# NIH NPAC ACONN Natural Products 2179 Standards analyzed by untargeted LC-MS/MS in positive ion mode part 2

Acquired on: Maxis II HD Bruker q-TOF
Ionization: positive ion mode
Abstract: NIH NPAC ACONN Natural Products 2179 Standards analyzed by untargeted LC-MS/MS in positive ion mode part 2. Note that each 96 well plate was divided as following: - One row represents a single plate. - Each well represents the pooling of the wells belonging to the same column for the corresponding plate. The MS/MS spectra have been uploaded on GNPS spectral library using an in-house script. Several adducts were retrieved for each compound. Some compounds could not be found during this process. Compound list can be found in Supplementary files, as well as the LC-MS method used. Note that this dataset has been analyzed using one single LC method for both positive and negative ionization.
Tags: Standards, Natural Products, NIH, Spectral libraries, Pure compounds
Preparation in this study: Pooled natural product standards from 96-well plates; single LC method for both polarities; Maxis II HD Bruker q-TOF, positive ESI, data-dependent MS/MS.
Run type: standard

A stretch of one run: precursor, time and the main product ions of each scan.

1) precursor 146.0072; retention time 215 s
#m/z (Th),Intensity
76.9993,21.2
77.9876,15.2
86.0013,31.7
86.9908,41.1
90.9440,17.0
95.0081,100.0
95.9986,21.5
104.0155,52.9
116.0049,21.1
116.9954,15.4

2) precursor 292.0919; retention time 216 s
#m/z (Th),Intensity
70.9750,24.0
91.0534,34.2
119.0500,26.2
134.9750,54.5
136.9338,32.5
154.9443,51.3
157.9663,29.3
167.0033,32.3
172.9900,100.0
190.9692,25.2

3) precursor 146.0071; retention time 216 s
#m/z (Th),Intensity
72.9366,27.1
76.9959,38.0
77.9887,44.6
86.9903,71.3
95.0103,100.0
95.9970,83.3
104.0158,86.9
108.9568,21.9
125.0116,20.2
133.9190,26.8

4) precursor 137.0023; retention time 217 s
#m/z (Th),Intensity
76.9808,6.5
76.9980,13.2
77.9857,31.2
86.0026,19.3
86.9928,49.1
87.9961,6.2
95.0095,100.0
95.9985,54.7
104.0136,40.2
116.0057,14.0

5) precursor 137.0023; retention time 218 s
#m/z (Th),Intensity
76.9974,9.4
77.9864,46.2
86.0027,48.6
86.9923,70.8
87.9306,10.4
95.0103,100.0
95.9982,70.0
97.9958,6.2
104.0147,66.3
116.0059,8.7

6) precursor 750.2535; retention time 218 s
#m/z (Th),Intensity
95.0503,11.8
105.0334,100.0
122.0605,11.7
123.0452,15.6
172.0746,6.1
226.0835,7.3
488.1726,18.3
506.1889,7.1
628.2212,13.0
750.2605,38.9

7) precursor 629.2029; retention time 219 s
#m/z (Th),Intensity
95.0485,15.0
105.0341,100.0
106.0370,7.1
123.0455,36.9
367.1179,10.0

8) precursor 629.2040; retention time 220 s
#m/z (Th),Intensity
95.0488,20.3
105.0334,100.0
106.0370,5.8
123.0444,27.1
195.1139,4.8
215.0760,4.5
245.0807,7.4
367.1150,14.7

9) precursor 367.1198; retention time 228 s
#m/z (Th),Intensity
93.0677,11.7
95.0514,19.5
105.0371,100.0
106.0367,8.4
136.9764,9.3
143.0878,8.6
188.9675,10.9
253.2014,7.5
291.1031,8.0
298.1532,12.6

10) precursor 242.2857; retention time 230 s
#m/z (Th),Intensity
79.0202,9.3
97.0341,10.6
120.9490,11.1
124.0324,10.9
141.0262,16.7
155.0238,8.6
163.9651,9.5
181.0427,8.1
200.0085,27.1
242.2890,100.0

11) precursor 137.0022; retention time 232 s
#m/z (Th),Intensity
73.0632,11.2
76.9968,9.5
77.9870,19.0
86.0027,28.2
86.9913,66.2
95.0098,99.4
95.9982,100.0
97.0037,13.5
104.0136,45.7
116.0100,17.0

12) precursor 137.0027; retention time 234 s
#m/z (Th),Intensity
85.9999,11.5
86.9922,85.0
87.9294,7.1
90.9831,8.6
95.0090,100.0
95.9980,53.5
99.0065,9.5
104.0140,50.5
108.0105,10.2
116.0046,11.2

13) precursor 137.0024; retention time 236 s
#m/z (Th),Intensity
77.9819,10.2
78.9964,8.2
86.0011,29.6
86.9926,50.3
95.0083,100.0
95.9989,51.3
101.9959,11.8
104.0145,33.1
104.9951,9.4
116.0060,24.7

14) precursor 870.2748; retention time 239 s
#m/z (Th),Intensity
95.0486,7.8
105.0330,100.0
106.0363,4.9
123.0456,22.7
242.0774,9.0
364.1179,5.6
367.1185,10.3
486.1560,19.7
608.1998,11.9
749.2393,5.2

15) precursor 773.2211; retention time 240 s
#m/z (Th),Intensity
105.0331,12.2
123.0462,2.5
269.0798,11.1
407.1118,8.5
408.1121,2.3
529.1481,6.1
530.1594,2.2
651.1871,15.5
652.1821,3.9
773.2243,100.0

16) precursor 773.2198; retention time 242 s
#m/z (Th),Intensity
95.0493,5.1
105.0336,23.9
117.0304,4.9
269.0786,7.8
285.0744,6.2
407.1026,6.0
529.1488,5.1
651.1855,11.7
652.1907,5.2
773.2235,100.0

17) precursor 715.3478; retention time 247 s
#m/z (Th),Intensity
151.0776,11.6
217.1228,15.1
257.0799,16.4
263.1044,9.2
286.1182,14.8
299.1282,13.4
327.1604,100.0
328.1618,17.7
365.1784,9.3
503.2419,12.6

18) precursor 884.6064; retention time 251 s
#m/z (Th),Intensity
105.0329,11.4
187.0159,4.4
453.2996,33.6
454.3088,12.0
471.3109,100.0
472.3120,29.9
473.3117,6.4

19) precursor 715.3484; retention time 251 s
#m/z (Th),Intensity
151.0759,100.0
165.0893,39.6
179.0692,19.0
217.1275,40.2
235.1357,62.2
287.1272,20.6
299.1254,17.0
327.1611,72.3
328.1617,23.5
503.2408,32.0

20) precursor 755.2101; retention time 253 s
#m/z (Th),Intensity
105.0334,49.9
106.0384,4.5
123.0455,4.7
269.0775,12.0
390.1062,4.9
407.1133,3.0
511.1345,9.9
633.1794,9.8
634.1808,4.0
755.2131,100.0

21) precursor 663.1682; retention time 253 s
#m/z (Th),Intensity
105.0334,100.0
123.0461,15.2
153.0385,17.5
175.0206,46.0
240.0146,11.3
389.0996,15.2
419.1004,19.0
541.1287,47.9
542.1341,18.1
663.1736,93.9

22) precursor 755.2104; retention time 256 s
#m/z (Th),Intensity
105.0336,25.7
145.0263,7.5
266.0571,8.9
267.0613,7.5
269.0785,34.7
389.0986,9.6
511.1402,25.6
512.1442,7.4
633.1748,23.7
755.2124,100.0

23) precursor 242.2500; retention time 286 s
#m/z (Th),Intensity
154.1644,5.0
158.1589,17.9
181.9603,8.6
213.8808,8.6
225.2376,8.2
237.0478,5.1
242.2477,100.0

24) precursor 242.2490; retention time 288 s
#m/z (Th),Intensity
84.0764,12.9
84.9575,5.3
92.9495,8.5
142.1614,7.2
180.9805,12.0
224.2421,20.1
242.2478,100.0

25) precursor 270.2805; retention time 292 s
#m/z (Th),Intensity
85.1001,9.2
103.0958,9.2
121.9331,5.4
135.9682,6.6
139.9876,5.2
205.9415,3.7
225.8495,7.2
229.8723,9.9
270.2818,100.0

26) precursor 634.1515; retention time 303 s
#m/z (Th),Intensity
121.1032,1.1
226.0257,1.1
249.0244,1.0
287.0099,1.1
292.1886,1.0
357.0797,1.1
358.0668,1.5
363.0204,1.0
487.3618,1.4
634.1534,100.0

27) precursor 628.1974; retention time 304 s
#m/z (Th),Intensity
223.0641,35.2
225.0426,100.0
226.0472,17.7
285.0100,54.2
299.0626,82.4
300.0616,16.5
355.0706,67.7
356.0754,21.4
359.0299,17.2
371.1030,40.1

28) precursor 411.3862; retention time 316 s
#m/z (Th),Intensity
81.0686,10.5
94.0785,7.9
107.0905,6.7
109.1017,100.0
110.1053,21.4
236.9858,5.1
268.1751,5.5
279.2321,9.4
322.3002,6.7
371.1652,17.8

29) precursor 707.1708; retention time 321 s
#m/z (Th),Intensity
91.0575,1.9
227.0432,1.0
302.0558,1.0
357.0571,2.0
359.0719,1.2
361.0348,1.2
363.0201,1.1
371.1732,1.2
373.0976,1.0
707.1710,100.0

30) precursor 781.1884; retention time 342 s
#m/z (Th),Intensity
91.0585,2.7
169.0581,2.5
225.0414,3.6
226.0384,2.1
246.9517,2.1
306.0166,2.2
359.0616,1.9
373.1032,3.9
613.3459,2.4
781.1909,100.0

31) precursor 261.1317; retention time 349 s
#m/z (Th),Intensity
105.0714,5.9
107.0445,4.3
108.9807,5.2
130.9627,5.9
170.9981,10.0
172.9558,8.7
180.9948,8.9
202.0414,4.2
246.9053,6.2
261.1318,100.0

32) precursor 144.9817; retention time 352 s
#m/z (Th),Intensity
98.9326,5.3
98.9465,12.8
103.9515,12.3
121.9668,100.0
131.9297,5.4
131.9611,15.0
138.9525,10.4

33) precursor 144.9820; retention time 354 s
#m/z (Th),Intensity
80.9390,23.9
98.9498,8.1
103.9463,10.5
118.9631,7.7
121.9672,100.0
131.9553,9.0

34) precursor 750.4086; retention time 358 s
#m/z (Th),Intensity
693.3496,9.9
694.3605,5.0
709.3845,100.0
710.3887,32.3
711.3860,33.7

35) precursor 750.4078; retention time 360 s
#m/z (Th),Intensity
693.3510,10.5
694.3586,5.2
709.3841,100.0
710.3882,34.4
711.3843,30.1
712.3885,5.0

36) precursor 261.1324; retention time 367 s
#m/z (Th),Intensity
92.9390,6.4
96.0460,5.8
103.0557,8.6
116.9734,6.5
170.9943,14.5
189.0118,11.2
192.8726,5.9
228.9047,10.3
238.8761,7.2
261.1300,100.0

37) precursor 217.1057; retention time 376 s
#m/z (Th),Intensity
80.9471,20.2
118.9634,6.8
137.9276,5.6
150.9749,7.4
158.9536,6.5
163.0960,10.0
168.0021,4.0
194.9557,6.5
204.0077,6.3
217.1062,100.0

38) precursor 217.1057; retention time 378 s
#m/z (Th),Intensity
92.9471,4.6
112.9085,7.4
116.9602,7.4
130.9200,5.2
134.9341,5.8
135.9272,5.3
152.9777,4.8
158.0796,11.0
172.9811,10.2
217.1052,100.0

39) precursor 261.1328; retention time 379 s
#m/z (Th),Intensity
109.0550,5.5
124.9357,4.9
154.9525,6.1
158.0727,4.4
170.9958,20.5
180.9899,4.7
192.1061,4.4
194.0111,8.5
251.9216,5.6
261.1301,100.0

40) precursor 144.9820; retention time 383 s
#m/z (Th),Intensity
103.9551,11.8
121.9663,100.0
123.9711,5.9
131.9619,15.7

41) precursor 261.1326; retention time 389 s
#m/z (Th),Intensity
122.0612,4.3
122.9247,6.5
147.0854,7.0
148.0768,6.5
156.9592,4.3
164.1072,4.8
170.9970,12.2
172.9602,5.7
238.8736,4.4
261.1314,100.0

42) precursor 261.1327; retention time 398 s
#m/z (Th),Intensity
119.0872,10.0
154.9459,6.2
161.1033,5.3
170.9965,13.4
184.9376,4.8
193.7901,7.2
194.0100,7.3
243.8814,4.9
251.9043,8.1
261.1310,100.0

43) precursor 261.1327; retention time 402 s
#m/z (Th),Intensity
92.9479,5.0
104.0638,5.3
107.9510,5.4
123.0443,4.8
133.0648,10.9
156.9630,5.8
165.0931,5.1
190.9881,8.5
194.0181,6.1
261.1307,100.0

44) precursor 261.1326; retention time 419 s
#m/z (Th),Intensity
108.9249,4.5
124.9387,4.7
133.0629,7.0
133.1012,4.5
165.0927,4.3
170.9932,11.2
194.0115,13.5
228.0536,4.7
238.8824,5.3
261.1317,100.0

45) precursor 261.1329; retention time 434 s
#m/z (Th),Intensity
116.9749,4.1
128.0657,5.6
154.9518,4.3
161.0807,7.0
170.9939,10.8
189.0885,4.8
193.8806,4.3
227.0309,6.9
228.8972,8.7
261.1324,100.0

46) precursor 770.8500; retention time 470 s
#m/z (Th),Intensity
90.9767,100.0
158.9644,63.3
163.0012,10.8
225.1331,11.0
226.9523,61.1
243.9652,7.9
306.8842,8.8
362.9178,8.4
430.9135,25.2
636.7307,8.3

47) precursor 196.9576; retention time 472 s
#m/z (Th),Intensity
72.9362,21.7
94.9420,18.0
113.9616,16.5
120.9444,29.5
134.9556,100.0
137.9720,16.4
144.9852,15.5
152.9689,63.6
153.9947,15.5
168.9648,24.0

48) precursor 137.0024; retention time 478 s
#m/z (Th),Intensity
77.9870,18.4
86.0022,30.9
86.9924,59.1
87.9926,6.0
95.0090,100.0
95.9987,56.2
97.0022,9.7
104.0155,36.5
116.0062,20.4
125.0121,10.5

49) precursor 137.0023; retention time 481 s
#m/z (Th),Intensity
77.9872,27.0
86.0021,35.7
86.9926,84.1
87.9938,10.2
95.0095,100.0
95.9985,64.4
96.9991,4.9
104.0139,49.8
116.0065,26.8
125.0107,11.4

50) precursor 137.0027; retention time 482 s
#m/z (Th),Intensity
76.9985,6.2
77.9871,20.5
86.0028,31.6
86.9919,65.3
95.0091,100.0
95.9985,68.8
97.0043,8.1
104.0141,35.7
116.0061,11.0
125.0116,9.7

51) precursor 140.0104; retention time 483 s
#m/z (Th),Intensity
78.9935,22.8
80.9920,7.7
91.9706,9.1
97.0072,68.7
97.9982,23.1
99.0028,100.0
101.9025,7.4
105.0124,8.8
124.9664,58.2
125.9732,7.3

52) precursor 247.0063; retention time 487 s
#m/z (Th),Intensity
125.0009,29.5
140.9969,24.4
143.0127,47.1
143.9834,33.1
153.8944,19.0
159.0079,100.0
168.9917,37.0
171.9052,36.8
186.9292,52.0
187.0017,92.6

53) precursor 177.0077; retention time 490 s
#m/z (Th),Intensity
86.0030,27.4
86.9976,8.4
95.0094,100.0
96.0054,24.8
104.0146,38.3
105.0119,9.0
116.0052,26.2
117.0030,12.4
125.0105,11.0
147.0061,9.4

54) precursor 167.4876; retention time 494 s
#m/z (Th),Intensity
72.9353,20.4
79.0214,23.2
100.0000,23.0
102.0003,39.3
108.0171,18.9
109.0080,20.4
123.9929,22.3
134.9571,100.0
152.9319,24.4
152.9682,29.2

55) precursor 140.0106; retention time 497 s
#m/z (Th),Intensity
78.9986,52.7
80.9906,48.0
88.9899,14.4
97.0072,100.0
99.0036,95.6
109.9778,16.4
117.0151,28.9
124.9662,44.8
125.9689,14.5
129.8846,27.8

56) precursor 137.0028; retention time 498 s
#m/z (Th),Intensity
77.9862,19.0
86.0020,29.3
86.9916,80.3
87.9285,7.8
88.9931,6.8
95.0098,100.0
95.9990,62.2
104.0157,48.1
116.0075,13.6
116.9956,6.7

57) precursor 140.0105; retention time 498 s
#m/z (Th),Intensity
78.9968,28.0
80.9910,19.6
88.9889,11.8
95.9973,13.5
97.0084,100.0
99.0038,99.7
110.0122,16.8
117.0145,16.9
124.9646,37.2
125.9720,16.5

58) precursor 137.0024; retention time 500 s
#m/z (Th),Intensity
77.9871,36.5
86.0001,19.9
86.9925,100.0
87.9284,14.1
87.9950,11.7
95.0086,95.0
95.9982,66.8
97.0037,18.3
104.0128,25.4
116.0072,15.6

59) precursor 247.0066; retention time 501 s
#m/z (Th),Intensity
140.9977,20.1
143.0135,36.0
143.9855,26.5
153.8942,22.0
159.0072,100.0
168.9186,19.7
168.9911,30.1
171.9044,36.3
186.9286,34.1
187.0030,57.3

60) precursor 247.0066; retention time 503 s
#m/z (Th),Intensity
125.0020,18.2
140.9980,12.5
143.0130,42.5
143.9836,27.7
153.8940,16.4
159.0071,100.0
168.9946,19.8
171.9073,21.3
186.9285,26.4
187.0018,48.4

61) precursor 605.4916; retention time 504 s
#m/z (Th),Intensity
152.9476,41.0
155.9342,28.7
170.9583,100.0
172.9571,10.8
173.9415,11.1
188.9694,12.3
545.4888,84.5
545.9856,30.0
566.4888,16.4
575.4823,16.6

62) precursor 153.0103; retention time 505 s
#m/z (Th),Intensity
78.9959,30.5
79.0210,16.1
88.9938,11.4
97.0077,100.0
101.0126,21.4
108.9583,17.8
109.0113,13.2
118.0165,13.8
123.0081,14.3
140.9824,18.6

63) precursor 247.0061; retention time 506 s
#m/z (Th),Intensity
125.0016,31.1
140.9965,26.3
143.0119,33.7
143.9846,30.2
159.0076,100.0
168.9195,22.8
168.9937,22.1
171.9073,25.6
186.9272,29.0
187.0027,81.7

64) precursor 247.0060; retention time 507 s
#m/z (Th),Intensity
125.0009,17.8
140.9960,14.6
143.0138,56.8
143.9828,26.6
159.0079,100.0
168.9176,17.7
168.9924,28.0
171.9075,18.0
186.9287,36.1
187.0031,54.7
